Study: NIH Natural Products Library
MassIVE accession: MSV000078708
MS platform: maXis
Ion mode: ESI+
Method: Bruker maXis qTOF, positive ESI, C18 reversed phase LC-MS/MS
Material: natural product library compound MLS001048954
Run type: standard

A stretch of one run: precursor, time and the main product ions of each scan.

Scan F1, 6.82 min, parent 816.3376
813.6064:6 813.5327:7 753.4830:6 665.5640:5 579.3021:6 546.3902:6 541.6182:5 540.4189:6 540.4075:5 540.3898:8 539.3981:15 538.3905:36 538.2745:4 537.3927:100 537.2730:7 535.1760:7 523.2446:7 515.1271:8 503.7130:4 494.3453:8 473.0732:6 463.1820:5 449.5175:5 428.5059:7 428.2340:7 420.5056:8 417.1900:5 393.4398:6 387.7874:6 385.1503:5 363.9217:8 302.1521:6 299.0328:5 292.8937:5 269.8758:4 252.8727:11

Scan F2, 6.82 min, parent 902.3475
898.6309:18 663.7476:14 618.3671:13 577.3110:13 563.2288:13 546.1669:15 541.4098:16 539.4064:18 539.3717:19 538.3998:30 537.3950:100 532.8534:18 515.9135:16 460.9872:25 403.2032:17 393.2070:15 390.3037:16 390.1465:14 389.2488:14 388.2451:52 387.1812:15 386.3112:13 386.1751:17 385.1769:76 383.3167:14 371.1943:16 367.7131:19 355.2040:17 354.0122:17 342.3882:15 307.1126:14 296.8925:15 273.0270:14 226.9532:22 212.1339:12 175.9517:17

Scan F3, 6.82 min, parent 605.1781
603.4522:41 597.2250:10 541.4700:11 540.3914:16 539.3925:34 538.4131:30 538.3798:16 537.3907:100 536.8394:10 445.7657:14 437.0349:12 404.3030:17 387.8109:6 387.1684:14 385.1815:11 357.1121:15 335.9629:6 319.8969:10 252.8948:26 245.1251:4 233.9505:12 214.9696:20 181.0892:12 181.0597:17 107.9655:17

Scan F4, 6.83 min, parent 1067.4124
1050.8052:14 875.2242:10 778.4063:7 584.0828:9 570.8730:11 556.3660:11 556.1376:10 555.3757:34 554.4867:7 554.3644:24 553.4608:12 553.3690:100 552.1459:10 551.3986:13 549.2921:8 538.3936:17 537.4017:14 486.4383:9 474.6759:8 471.1572:9 470.1339:9 385.7753:10 384.4278:9 381.8800:8 357.1570:8 352.9044:10 314.1877:10 313.1878:18 293.1389:9 273.8299:10 268.2759:9 252.8757:10 247.9218:12 223.0305:10 184.8960:9 144.9250:9

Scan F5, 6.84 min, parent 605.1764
603.4022:23 602.4598:17 540.5717:9 540.5161:7 539.3759:17 538.8423:11 538.4498:39 538.3922:64 537.8034:8 537.7065:6 537.3976:100 471.8357:23 463.2888:27 451.2575:19 445.6688:30 439.1175:26 428.7282:26 385.1696:23 259.1266:15 229.8165:21 203.0470:24 172.0296:17 162.9280:18

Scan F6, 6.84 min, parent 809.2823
807.4468:15 807.2490:33 806.9775:81 758.0513:42 750.8463:56 713.4592:10 701.4690:63 698.4413:83 684.9628:46 657.6136:52 648.3980:83 648.3018:31 646.2914:37 630.0970:37 557.8802:67 542.6189:31 538.4186:90 538.4030:67 538.3929:98 538.1311:52 537.3915:98 534.1495:60 484.2679:52 458.2775:60 414.2762:81 412.0916:65 335.1460:75 334.9311:100 311.0067:58 287.7695:50 238.9725:83 237.1240:58 226.9550:63 200.9509:85

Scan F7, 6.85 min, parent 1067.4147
912.3088:10 557.4290:12 557.3585:12 556.3629:17 556.2502:11 555.3568:29 554.3696:54 554.2664:9 553.9512:9 553.3704:100 551.8185:9 551.4084:20 549.2174:9 548.5087:12 547.8004:13 546.2084:10 539.2490:10 538.4125:14 537.3965:16 536.2398:12 526.3721:10 521.1385:9 518.4070:12 502.0702:9 450.4883:12 443.4447:10 354.8925:16 345.8882:9 320.2563:16 313.1797:8 279.1247:12 265.9567:12 264.1971:10 206.8532:11 189.8405:12 180.1128:9

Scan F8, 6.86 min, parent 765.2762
753.8104:54 750.9771:41 730.9432:87 709.3503:50 702.3126:63 697.3843:52 659.6362:61 652.7840:44 637.4623:80 615.6329:68 615.4749:59 544.1823:57 542.3453:67 539.4015:70 538.3896:72 537.3889:100 523.4219:57 517.2023:83 486.2188:68 472.7223:54 471.9610:59 463.5544:44 446.0680:37 441.4394:52 441.1509:57 434.2888:39 420.2972:61 399.1409:85 386.1858:57 362.9350:50 291.9445:63 250.1702:63 249.1471:93 226.9501:56 174.9367:61 137.8589:37

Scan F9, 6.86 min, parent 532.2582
529.3785:30 521.5157:23 515.3665:27 494.3893:19 483.3835:37 433.3229:23 418.3003:39 410.2432:32 403.1790:32 395.0203:32 385.1540:44 377.4126:27 364.8522:30 354.2104:15 341.0084:22 292.8663:46 281.2902:31 264.1616:37 240.1400:43 239.9488:34 237.1699:28 233.1139:29 218.9829:33 216.9776:52 198.9696:40 182.8934:35 163.1084:51 161.0282:29 144.0183:41 143.0185:100 119.0824:26 104.9999:24 103.0573:37

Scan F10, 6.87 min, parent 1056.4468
540.3955:10 539.3970:46 538.3967:84 537.3936:100

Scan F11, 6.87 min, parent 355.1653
335.5487:11 333.6284:84 247.6116:76 225.5864:11 138.6217:100 137.0981:64 134.9973:38

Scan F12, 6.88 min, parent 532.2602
530.3980:17 529.3992:10 476.2816:20 474.7800:21 470.5093:27 404.1947:24 403.1848:21 395.9980:17 391.9527:27 385.1657:18 379.9378:16 371.1902:14 351.1344:26 307.0601:21 301.1392:17 266.2261:17 253.0086:24 234.9987:24 217.1196:15 190.0984:29 175.0315:13 169.2063:17 161.0308:22 149.0243:22 146.0556:5 143.0195:100 133.0273:20 129.0835:16 126.9263:26 116.0162:16 115.0300:17 106.0037:17 105.0051:28

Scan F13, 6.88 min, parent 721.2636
714.0440:39 706.3215:59 682.7040:34 682.4336:51 664.2242:35 655.0132:42 649.4119:38 648.3017:37 616.5616:55 611.2211:42 601.4393:55 594.1401:38 592.1382:48 576.6653:54 574.5452:34 538.4035:79 537.3900:32 537.3814:100 526.2899:66 525.3543:42 508.8851:54 503.0518:41 468.5729:32 468.1379:51 460.2822:41 454.1625:55 438.7256:58 413.2559:35 386.1819:41 385.1930:55 344.1765:68 322.8223:35 272.0247:51 158.9664:37 144.8651:42 126.1025:76

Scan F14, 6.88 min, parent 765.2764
762.5732:64 762.4963:66 752.0737:60 736.1234:77 699.2673:76 696.4334:47 675.0965:62 633.7993:66 627.3871:53 591.3733:53 565.3323:43 545.4041:57 539.4847:64 539.3860:100 538.3826:92 537.4572:85 537.3894:72 530.7785:62 529.1199:72 518.8603:64 493.1288:53 438.1421:81 431.2704:72 425.8730:64 384.0455:42 372.1571:81 283.2564:57 269.8593:92 251.1758:57 249.1517:62 239.9180:79 220.9369:53 182.8934:66 161.9514:47 161.0661:49 154.1454:51

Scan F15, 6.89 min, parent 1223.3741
838.9666:11 713.4113:9 712.3697:8 711.3733:14 711.2440:10 710.3756:9 709.3849:33 708.6826:9 707.4222:12 676.7368:9 595.0185:9 581.3282:22 580.3258:23 580.1691:10 579.3302:100 578.3375:32 577.4686:8 577.3305:62 565.1288:9 539.4061:9 538.4033:14 475.9386:8 470.9757:13 419.8078:12 413.1426:10 411.1431:10 409.1447:19 385.2004:10 373.0331:11 371.1787:8 357.1645:9 309.9756:8 242.9682:11 242.9503:14 240.9611:9 186.2027:10

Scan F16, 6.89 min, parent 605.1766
603.4666:11 603.4159:31 603.2955:14 602.4354:17 598.8259:10 581.2866:16 545.9387:8 544.7257:6 541.3965:19 541.0853:9 540.4235:15 539.9656:10 539.4033:19 538.4011:53 538.3890:43 537.3926:100 530.3751:6 475.2918:16 470.3669:12 403.1390:11 401.8972:19 397.0323:19 388.0733:24 369.1990:20 343.0881:15 272.9874:16 267.2110:21 259.0914:15 252.9675:18 250.9740:15 248.8722:19 224.0928:13 197.9658:26 180.9472:12 173.0832:24 162.9382:14

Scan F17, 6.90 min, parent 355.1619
337.9498:44 307.6844:42 233.9653:81 230.8795:88 170.1031:100 161.1316:86 157.1023:93 133.0685:95

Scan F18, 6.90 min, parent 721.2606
717.5309:54 702.6758:54 689.4960:89 676.3064:62 662.2245:41 657.9957:61 652.9969:54 620.7539:54 609.1851:43 590.2938:56 581.7372:46 565.1235:46 559.8793:56 547.1246:69 538.3891:66 537.9921:52 537.4016:48 537.3044:51 534.8989:46 532.5126:56 514.1105:74 508.2921:51 490.3170:43 414.8025:59 381.9107:100 364.8823:75 353.8993:61 314.8686:59 297.0601:84 294.9371:66 293.3532:46 287.1483:66 236.1317:46 227.1268:80 173.0463:62 160.8589:61

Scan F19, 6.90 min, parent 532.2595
530.4066:28 529.4678:15 529.3895:19 514.3000:28 487.3424:14 484.2367:13 480.6826:15 435.2968:28 422.2167:19 389.1440:15 386.1854:26 386.1541:17 385.1746:20 384.1783:23 369.2101:21 355.2147:21 334.2863:23 311.0730:30 296.1106:13 293.0772:17 252.9957:25 245.1279:25 234.9891:52 219.9792:22 200.9451:15 191.0736:27 165.0892:20 149.8830:20 148.0393:22 144.9607:25 144.0181:51 143.0166:100 134.0333:27 119.0128:21 115.0204:26 105.0019:27

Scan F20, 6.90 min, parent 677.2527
675.4197:30 675.4055:72 674.3696:39 672.9412:36 668.0864:38 663.2800:27 656.0062:28 593.4266:31 565.6915:31 557.3815:52 539.7245:36 539.3969:27 539.3775:29 538.3969:73 537.3961:100 534.5400:30 512.1133:28 481.2689:36 479.3308:55 469.3612:33 459.2490:31 405.9127:38 365.2550:33 333.2428:27 287.9322:36 280.9029:47 259.0270:34 249.0039:37 246.8578:26 208.9482:40 189.8705:32 184.8877:33 162.9329:39 161.0180:26 120.0202:30 107.9695:45

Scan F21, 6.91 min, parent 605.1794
598.7279:10 555.4238:6 555.2831:8 541.5571:7 540.3860:11 539.4286:12 539.3901:24 539.2392:8 538.9249:4 538.3895:28 538.3798:51 538.0567:5 537.4434:29 537.3922:100 537.2998:20 537.1568:13 527.6417:4 476.2985:11 471.3424:12 455.2824:10 385.1926:17 370.2012:12 358.1767:7 354.8322:8 343.9399:4 295.1319:8 255.1021:14 252.8754:11 233.9592:14 219.0033:15 212.0408:17 200.0489:14 184.8866:20 174.0820:14 161.0180:16 132.9767:18

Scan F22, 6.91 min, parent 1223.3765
975.6495:8 897.5618:8 712.3674:14 711.3843:11 709.5617:9 709.3712:23 709.1217:9 603.7055:8 583.6541:8 580.3406:11 580.3265:24 579.4928:7 579.3271:74 578.3371:55 577.3323:100 550.7245:7 539.4056:9 538.4122:7 537.3918:17 523.3576:10 442.8661:8 411.1362:8 410.1571:10 409.1512:15 386.1815:7 379.9180:7 362.7417:7 300.3178:9 286.9122:7 277.9187:7 264.9253:7 242.9546:7 240.9536:25 226.9469:7 178.9366:7 128.9613:9

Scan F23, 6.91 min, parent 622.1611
620.4584:22 620.1590:19 619.4603:24 619.4233:29 581.3292:22 579.3626:26 579.3454:27 579.3193:53 578.3466:22 578.3148:25 576.9515:27 576.3637:35 553.3900:20 538.3929:28 537.4521:26 537.3943:100 537.3459:29 503.4710:19 489.5065:29 435.3009:22 412.1557:22 411.1301:25 410.1394:33 399.7292:36 398.1431:20 355.2822:37 283.2661:26 257.0293:31 242.9568:84 242.1394:22 240.9547:57 218.9797:22 208.0688:30 188.9556:41 142.9430:26 109.1078:32

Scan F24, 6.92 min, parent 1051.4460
539.3960:10 538.3982:28 537.3958:100

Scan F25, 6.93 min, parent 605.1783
603.4571:8 603.4180:10 602.8168:6 602.4504:9 602.3624:5 556.5416:8 541.8127:8 541.1458:10 540.4084:15 539.3721:32 538.3920:46 538.2930:4 538.0298:6 537.9098:5 537.8590:4 537.4760:5 537.3958:100 537.3283:3 537.0377:11 536.9132:11 511.3487:10 436.2406:7 384.2836:3 347.7341:10 336.3168:15 329.1107:12 326.2681:10 325.2444:9 315.1623:14 310.1230:13 301.1980:9 252.1547:10 217.1285:4 186.9531:18 158.9665:16

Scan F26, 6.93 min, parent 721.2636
719.4633:51 718.4760:78 687.9145:51 687.4396:64 686.9492:58 685.4841:89 681.0101:58 675.4537:76 664.4400:24 659.4014:100 640.7985:96 596.3498:80 593.3305:60 578.4976:58 564.5757:11 557.4363:11 546.1204:56 540.1925:33 538.3787:73 537.3937:87 535.6964:98 535.5306:29 534.2280:51 494.7104:11 476.2819:62 472.1299:87 446.8946:11 429.3220:60 427.2338:64 383.1803:84 373.1601:53 367.2438:89 279.1548:87 274.3341:40 184.8852:64

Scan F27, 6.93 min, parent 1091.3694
885.7900:10 809.5241:8 607.2620:8 584.4775:10 583.7608:8 582.3239:8 581.3494:8 581.3092:8 580.3352:26 579.3305:80 578.3390:49 577.3339:100 539.8087:10 496.0282:11 491.0408:8 455.4488:8 450.1591:9 431.7709:8 412.1656:9 411.1541:14 411.0823:9 410.1444:8 409.1417:57 395.1392:10 383.3245:9 369.8917:9 354.9340:10 343.2247:7 318.0946:10 281.0000:10 268.8436:9 242.9572:24 241.9568:8 240.9599:35 237.0229:11 226.9592:11

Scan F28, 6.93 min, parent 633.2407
631.4069:36 630.6669:52 618.1147:48 599.3816:34 581.0422:40 548.4018:28 538.3946:36 538.1960:45 537.3886:31 535.3187:37 528.4200:32 483.7602:36 479.4274:42 473.3719:42 451.6891:37 440.9380:42 438.2132:39 437.2253:57 430.0935:47 428.3617:34 424.0638:38 313.1974:43 307.0324:33 286.9565:44 254.9690:35 252.8822:37 240.9550:32 183.1035:36 180.9526:45 174.9605:48 160.9425:43 158.9640:100 133.0825:39 111.0458:36 108.9314:48 104.9306:47

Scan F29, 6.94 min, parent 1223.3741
711.3759:13 710.3873:18 709.4833:8 709.3776:31 662.0720:8 662.0002:7 632.4375:7 581.4837:7 580.3289:22 579.3398:28 578.3412:30 577.3335:100 554.7797:6 551.3187:7 540.3914:6 539.4064:12 538.4269:6 537.4026:19 501.3483:7 494.8366:8 491.6854:8 477.8904:6 411.1524:16 411.1387:7 410.1502:7 409.1428:10 383.1920:6 343.1252:7 303.7352:7 270.9755:8 251.0940:6 244.9693:8 241.9694:6 240.9627:10 222.9444:8 107.9738:9

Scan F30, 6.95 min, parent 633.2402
631.6567:84 630.0921:56 629.3729:60 624.3798:53 622.2035:72 591.2718:53 576.8088:51 554.2993:72 521.5341:54 520.4483:54 517.5465:51 500.5063:67 469.2712:79 463.1733:61 437.2311:56 437.1305:95 414.0413:79 411.1548:49 409.1435:91 375.2120:58 360.1234:79 350.7878:74 348.2947:68 336.1744:70 267.0191:58 247.2047:74 234.9957:65 231.9334:54 230.9554:79 226.9466:81 221.9469:100 194.0482:51 188.0104:56 158.1144:70 133.0917:79 116.9291:60

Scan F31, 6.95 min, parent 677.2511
675.4766:27 675.3759:31 675.0967:42 656.5015:32 634.5362:29 614.3547:28 581.9828:31 572.3102:28 553.7700:33 543.0410:44 540.3959:27 538.4088:30 538.3801:56 537.9512:34 537.3885:100 498.2513:37 497.5718:28 481.2462:26 424.8633:41 421.7880:31 411.1588:29 402.8315:34 371.1596:33 369.2182:30 329.2153:33 290.1988:28 281.1100:36 248.9979:46 219.0006:30 201.0892:45 174.1033:42 165.0511:43 162.9382:32 135.0019:52 134.0923:33

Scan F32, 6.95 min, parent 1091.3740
1016.1727:10 879.0911:9 670.9866:8 592.3902:8 580.3670:8 580.3196:20 579.3260:52 578.4208:11 578.3403:55 578.2246:8 577.4113:9 577.3315:100 577.0574:9 573.3609:8 538.5884:8 537.3850:8 508.1716:9 441.2806:8 435.4883:9 426.1360:11 411.1465:38 410.1461:21 409.1424:39 395.2301:8 393.7003:10 386.1624:8 377.7917:11 362.9199:10 362.1885:10 268.0413:13 242.9547:25 241.7713:11 240.9578:16 219.7641:9 186.9503:10 120.9838:8

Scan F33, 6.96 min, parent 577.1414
575.4183:47 574.8459:25 515.3574:13 497.3277:34 434.2101:25 414.9621:13 409.1572:21 405.1757:10 372.1611:22 371.1635:20 283.1962:11 271.0999:31 269.0981:25 251.0970:18 247.1140:14 243.9673:11 242.9743:27 240.9587:100 170.9350:25 168.9424:18

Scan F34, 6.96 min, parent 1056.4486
540.3959:10 539.3969:36 538.3972:90 537.3934:100

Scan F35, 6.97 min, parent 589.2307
587.1656:29 582.0023:35 572.6723:52 555.1105:34 549.4884:32 545.3626:37 530.3793:36 508.0238:35 488.4291:45 487.4233:24 476.2038:39 468.0952:32 455.4021:40 453.1581:44 438.4049:31 435.2767:30 422.2911:43 403.1992:40 401.2314:33 394.7912:27 393.2168:100 346.1660:30 316.1949:34 311.2491:59 309.3139:53 288.2121:56 283.1595:30 262.1858:34 250.1173:28 231.7881:30 211.2044:52

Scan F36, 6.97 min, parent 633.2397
631.4520:46 626.2664:40 609.0977:43 587.4116:47 565.5315:43 563.4036:72 562.4073:44 537.4167:46 510.6874:59 462.5398:44 454.5276:65 437.2304:100 413.9078:47 405.3041:68 405.1479:49 385.1738:72 379.7292:50 377.0263:47 376.2075:53 363.2917:41 351.1757:49 350.0763:49 314.9009:87 296.0461:53 277.1698:71 226.9533:53 224.8862:59 213.9437:53 204.9431:43 187.9232:41 183.9258:47 171.1172:59 155.0364:66 143.0146:46 120.9883:65 115.0792:76

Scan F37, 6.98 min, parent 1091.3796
714.4380:7 581.3522:8 581.3348:8 580.3340:18 579.5597:7 579.3300:58 578.3403:53 577.8229:8 577.5263:15 577.3315:100 577.1007:7 576.3271:9 575.3719:8 559.2399:7 558.0880:7 554.9651:8 538.3467:7 533.1240:8 505.7833:7 447.2082:8 412.1541:11 411.1459:29 410.1389:17 409.1445:28 401.8217:10 365.1947:7 343.8666:7 242.9558:23 241.9711:10 240.9952:7 240.9556:26 198.8659:7 186.9559:8 168.9367:7 125.0610:7 117.8521:7

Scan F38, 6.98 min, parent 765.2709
762.5463:57 761.5079:42 754.4559:35 717.1750:29 711.3719:46 634.4412:18 604.7878:32 540.3869:29 539.3815:55 538.4243:100 538.3959:29 537.4214:63 537.3815:95 537.3284:18 519.2778:49 508.8091:38 495.2175:72 479.2837:42 427.1680:63 413.3128:66 388.2500:82 334.8767:45 251.0467:34 250.1723:68 249.1557:88 249.1111:63 246.2857:71 226.9533:52 191.1674:15 185.8879:57 185.0531:62

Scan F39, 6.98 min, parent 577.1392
575.4199:47 575.3848:23 574.4435:28 519.2778:38 513.2092:27 479.7065:23 473.3589:20 431.0723:24 411.1509:26 409.1460:45 404.1950:34 372.1643:61 371.1866:16 371.1560:29 244.9445:18 242.9767:40 242.9504:32 240.9609:100 233.0776:38 226.9593:27 211.8818:30 211.0974:27 186.9423:24 184.9367:23 169.9373:17 168.9364:60 159.0770:22 155.0661:38 139.0369:27 136.9398:32

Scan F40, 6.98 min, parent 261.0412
245.1189:90 205.5148:13 202.6248:97 148.3885:13 116.7570:82 95.8575:100
